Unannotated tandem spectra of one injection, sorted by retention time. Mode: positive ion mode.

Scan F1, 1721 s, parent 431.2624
```text
81.0313	4
128.0272	4
143.0141	10
185.0612	25
186.0664	3
202.0641	3
213.0926	100
214.0963	11
215.0890	5
219.1780	2
235.0440	7
262.0677	16
263.0753	83
264.0781	10
265.0717	8
320.2201	2
322.2365	2
322.3116	9
323.3153	3
428.4268	3
431.2638	37
```

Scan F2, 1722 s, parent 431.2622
```text
81.0313	4
128.0271	5
143.0141	12
185.0613	28
186.0667	4
202.0643	3
213.0925	100
214.0960	11
215.0889	5
235.0442	6
262.0675	17
263.0752	83
264.0783	10
265.0718	7
322.3116	4
431.2637	39
```

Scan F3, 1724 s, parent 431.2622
```text
81.0314	4
128.0271	5
143.0143	12
185.0612	29
186.0665	3
202.0641	3
213.0925	100
214.0960	11
215.0888	5
235.0439	6
262.0675	15
263.0753	82
264.0785	10
265.0717	8
322.3111	2
431.2636	37
```

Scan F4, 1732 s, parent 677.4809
```text
89.0599	2
133.0862	1
333.2791	1
371.2597	4
372.2631	1
675.4656	1
677.4824	100
```

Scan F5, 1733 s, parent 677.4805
```text
89.0600	2
133.0864	1
371.2600	3
372.2633	1
677.4825	100
```

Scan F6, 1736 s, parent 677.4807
```text
89.0599	2
133.0862	2
333.2796	1
355.2834	1
371.2605	2
677.4820	100
```

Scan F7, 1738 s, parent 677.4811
```text
89.0597	2
133.0862	1
333.2804	1
355.2823	1
371.2600	2
387.2546	1
677.4824	100
```

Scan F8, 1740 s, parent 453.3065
```text
69.0699	10
71.0856	5
77.0057	7
85.1017	3
87.0265	12
87.0806	25
89.0598	4
105.0370	47
121.0321	9
147.0841	100
148.0874	9
149.0802	4
217.1628	16
227.1836	24
228.1863	4
229.1994	11
245.1937	8
289.2203	52
290.2237	10
333.2463	3
450.4109	4
451.4984	4
```

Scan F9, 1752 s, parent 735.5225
```text
371.2603	1
735.5242	100
```

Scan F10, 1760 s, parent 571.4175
```text
187.0404	1
236.0149	1
237.0231	4
240.1525	1
355.2286	3
356.2321	1
404.2034	2
405.2111	15
406.2143	3
407.2087	1
571.4189	100
```

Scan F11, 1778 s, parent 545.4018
```text
73.0646	1
89.0596	1
226.2173	1
289.2204	1
307.2311	3
308.2959	1
433.2573	1
543.3884	1
545.4034	100
```

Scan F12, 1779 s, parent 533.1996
```text
116.0232	7
117.0313	37
163.0730	12
165.0887	36
177.0885	16
179.1042	16
181.1199	17
195.0992	100
196.1019	11
211.1305	9
225.1098	13
251.1622	46
252.1656	6
253.1777	18
283.1881	16
311.2353	6
325.2355	21
355.2460	21
375.1972	28
376.2003	5
531.3843	5
533.2014	5
```

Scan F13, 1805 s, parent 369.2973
```text
101.0711	4
202.0640	3
203.0716	10
204.0744	1
327.2334	2
367.2945	1
369.2981	100
```

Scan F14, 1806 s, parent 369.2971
```text
101.0711	4
202.0637	3
203.0716	10
204.0755	1
327.2334	2
369.2982	100
```

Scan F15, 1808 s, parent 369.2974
```text
91.0544	1
101.0711	6
202.0639	3
203.0717	12
204.0744	1
327.2339	2
369.2983	100
```

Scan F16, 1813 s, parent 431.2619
```text
199.0736	5
202.0640	33
203.0716	100
204.0750	9
205.0680	5
431.2634	20
```

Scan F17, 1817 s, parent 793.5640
```text
282.2224	1
793.5659	100
```

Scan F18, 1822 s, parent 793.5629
```text
282.2223	2
793.5657	100
```

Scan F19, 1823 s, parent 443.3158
```text
140.0810	3
197.1151	12
229.1989	2
246.0901	23
247.0978	100
248.1009	11
249.0946	5
441.3199	2
443.3174	37
```

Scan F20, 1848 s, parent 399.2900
```text
153.0889	2
198.1857	2
202.0639	24
203.0716	100
204.0751	9
205.0683	4
226.2170	3
296.2956	3
397.2936	4
399.2911	43
```

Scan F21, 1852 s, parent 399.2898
```text
153.0890	3
202.0639	24
203.0716	100
204.0749	9
205.0682	4
254.2482	2
399.2912	44
```

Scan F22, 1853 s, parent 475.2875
```text
88.0760	3
101.0712	18
224.1575	4
335.2623	11
339.2332	21
340.2368	5
387.3663	3
388.2085	44
389.2159	94
390.2190	21
391.2138	10
472.3699	7
473.3724	3
475.2895	100
```

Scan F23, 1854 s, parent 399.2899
```text
153.0890	3
202.0639	24
203.0717	100
204.0749	8
205.0679	5
254.2486	2
399.2913	44
```

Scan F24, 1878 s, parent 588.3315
```text
119.0859	2
147.0808	100
148.0842	12
191.1072	49
192.1107	7
424.2497	3
```

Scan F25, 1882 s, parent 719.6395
```text
291.2358	100
292.2392	20
293.2334	5
333.2829	69
334.2862	17
335.2825	4
387.3663	20
388.3698	6
```

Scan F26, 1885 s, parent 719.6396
```text
291.2357	100
292.2391	20
293.2333	5
333.2827	69
334.2862	16
335.2824	4
387.3664	19
388.3699	5
```

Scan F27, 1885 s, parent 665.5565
```text
291.2357	100
292.2391	20
293.2331	5
333.2827	54
334.2861	12
335.2823	3
```

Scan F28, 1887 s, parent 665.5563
```text
291.2357	100
292.2392	19
293.2333	5
333.2828	52
334.2862	12
335.2820	3
387.3664	2
```

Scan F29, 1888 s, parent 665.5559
```text
117.0912	2
291.2357	100
292.2393	19
293.2333	5
333.2828	55
334.2862	12
335.2820	3
387.3665	3
```

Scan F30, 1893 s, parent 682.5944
```text
219.1782	5
296.2378	24
297.2412	6
387.3661	100
388.3694	33
389.3679	7
```

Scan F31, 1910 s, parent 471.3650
```text
77.0055	1
217.1629	1
225.1967	1
247.0715	1
307.2312	12
308.2339	1
309.2801	1
468.4564	2
469.3229	1
469.3520	3
469.4611	1
471.3665	100
```

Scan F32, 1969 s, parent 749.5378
```text
89.0600	1
749.5397	100
```

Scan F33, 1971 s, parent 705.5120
```text
89.0601	1
705.5136	100
```

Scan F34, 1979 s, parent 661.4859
```text
338.2857	1
661.4872	100
```

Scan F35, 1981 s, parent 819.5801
```text
338.2852	1
819.5820	100
```

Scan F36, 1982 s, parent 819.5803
```text
338.2855	1
819.5819	100
```

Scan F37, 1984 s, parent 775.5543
```text
338.2847	1
775.5556	100
```

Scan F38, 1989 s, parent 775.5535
```text
775.5555	100
775.8762	3
776.0098	1
```

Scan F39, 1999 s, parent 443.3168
```text
441.3562	50
443.3177	100
```

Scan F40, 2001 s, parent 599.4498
```text
433.2425	1
599.4507	100
```

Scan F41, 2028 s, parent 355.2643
```text
69.0699	3
83.0855	1
85.1017	1
89.0605	2
97.1011	2
134.0963	2
281.2130	1
282.2169	1
352.3014	35
353.3042	55
355.2653	100
```

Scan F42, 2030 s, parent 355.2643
```text
69.0701	2
83.0858	2
89.0601	2
97.1018	2
134.0972	3
268.3000	2
281.2154	3
282.2156	3
352.3004	61
353.3040	100
355.2652	100
```

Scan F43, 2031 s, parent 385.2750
```text
71.0854	1
90.0917	1
96.0446	3
105.0709	1
124.0758	10
184.1124	1
199.1366	1
203.0719	1
214.1596	30
215.1640	4
226.1239	1
280.2075	1
310.2182	1
311.2235	1
341.1232	1
342.1253	1
343.3022	1
382.4424	2
383.3170	1
383.3517	1
383.4468	1
385.2759	100
```

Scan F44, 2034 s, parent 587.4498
```text
101.0713	2
133.0651	1
177.0894	1
251.1621	3
267.1933	1
380.4266	1
411.3090	1
421.2065	1
454.4634	1
514.4996	12
515.5026	5
516.5071	1
584.4514	1
585.4399	2
587.4507	100
```

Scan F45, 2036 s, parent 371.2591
```text
110.0602	14
202.0639	26
203.0717	100
204.0747	10
205.0678	5
371.2601	35
```

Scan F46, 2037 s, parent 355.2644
```text
69.0707	1
231.1982	1
232.1985	1
268.3015	3
269.3025	1
352.3010	2
353.3025	5
355.2648	100
```

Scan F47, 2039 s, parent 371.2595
```text
153.0894	2
202.0640	27
203.0717	100
204.0749	8
205.0681	4
371.2599	34
```

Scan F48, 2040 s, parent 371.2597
```text
202.0641	26
203.0718	100
204.0751	9
205.0681	4
371.2600	37
```

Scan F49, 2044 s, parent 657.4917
```text
327.2336	3
328.2365	1
355.2647	6
356.2680	1
657.4926	100
```

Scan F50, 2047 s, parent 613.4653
```text
613.4666	100
613.7532	1
```

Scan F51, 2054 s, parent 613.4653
```text
613.4664	100
613.7532	1
```

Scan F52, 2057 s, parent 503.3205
```text
109.1016	1
143.0895	1
205.0114	1
238.9993	1
240.9968	1
263.2052	1
283.1707	1
293.0458	2
295.0439	1
359.0067	1
361.0022	1
500.4019	20
501.4049	6
503.3212	100
```

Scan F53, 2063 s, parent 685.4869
```text
87.0443	1
685.4879	100
```

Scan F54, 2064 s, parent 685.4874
```text
87.0443	1
327.2344	1
685.4878	100
```

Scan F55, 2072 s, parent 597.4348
```text
263.2049	13
298.3120	4
299.3135	1
305.2523	5
595.4953	1
597.4353	100
```

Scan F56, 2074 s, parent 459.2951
```text
71.0851	1
199.0867	1
229.1987	1
245.1934	1
278.2846	1
345.2176	1
456.3763	3
457.3408	1
457.3793	1
459.2950	100
```

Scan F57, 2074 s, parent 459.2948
```text
199.0863	1
245.1940	2
329.2218	1
456.3762	2
457.3452	1
459.2950	100
```

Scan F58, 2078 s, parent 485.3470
```text
240.1526	23
241.1557	4
267.1764	100
268.1793	18
269.1722	4
307.2311	2
316.1520	4
317.1586	29
318.1643	3
319.1597	3
423.3234	6
441.2976	9
442.3014	6
482.3914	55
482.4728	2
483.3664	65
483.3916	16
485.3479	9
```

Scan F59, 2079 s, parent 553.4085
```text
71.0856	1
89.0599	1
307.2303	1
389.2155	1
553.4090	100
```

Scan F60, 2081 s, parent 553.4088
```text
71.0854	1
89.0600	1
226.2179	1
232.0777	1
553.4091	100
```

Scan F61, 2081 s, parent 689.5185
```text
327.2330	1
685.4867	1
686.4916	1
687.4979	2
689.5193	100
```

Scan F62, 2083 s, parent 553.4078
```text
71.0858	1
85.1019	1
89.0599	1
232.0780	1
327.0326	1
389.2159	1
415.0703	1
553.4089	100
```

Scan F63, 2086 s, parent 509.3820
```text
89.0597	1
324.3269	3
325.3304	1
343.1921	1
392.3318	1
509.3827	100
```

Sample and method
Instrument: maXis
Preparation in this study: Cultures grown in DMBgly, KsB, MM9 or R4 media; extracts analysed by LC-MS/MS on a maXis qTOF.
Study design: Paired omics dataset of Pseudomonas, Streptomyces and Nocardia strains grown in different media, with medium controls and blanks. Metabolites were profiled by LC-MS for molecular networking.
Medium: R4
Run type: medium control
Title: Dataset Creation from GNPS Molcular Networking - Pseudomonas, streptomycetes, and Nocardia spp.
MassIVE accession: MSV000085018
